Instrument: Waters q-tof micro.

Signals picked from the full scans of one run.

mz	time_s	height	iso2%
621.312	134	4.9e3	-
679.363	134	1.9e3	-
643.300	134	2.1e3	-
622.309	134	1.6e3	-
659.265	134	2.8e3	-
643.292	135	1.6e3	-
536.410	135	3.1e3	-
393.298	136	7.9e3	4
409.273	136	3.5e3	-
371.316	136	3.3e3	-
111.044	136	1.9e3	-
416.374	137	1.6e3	-
129.054	137	2.4e3	-
1027.593	138	3.9e3	-
748.546	139	1.7e3	-
622.444	140	5.6e3	-
822.570	140	1.7e3	-
623.450	140	1.4e3	-
648.458	142	2.9e3	-
338.342	142	2.7e3	-
298.312	143	2.1e3	-
722.532	143	5.3e3	-
494.360	144	2.8e3	-
298.306	144	1.5e3	-
939.596	147	3.0e3	-
958.569	147	2.3e3	-
962.665	147	1.5e3	-
934.640	147	6.8e3	25
748.549	147	1.0e4	-
940.597	147	2.2e3	-
798.565	149	4.1e3	25
746.532	149	2.0e3	-
504.357	149	2.6e3	-
975.669	149	1.4e3	-
368.426	150	5.4e3	-
459.303	150	3.1e3	-
770.533	150	1.6e3	-
772.546	150	1.5e3	-
484.436	151	7.0e3	-
734.534	151	2.6e3	-
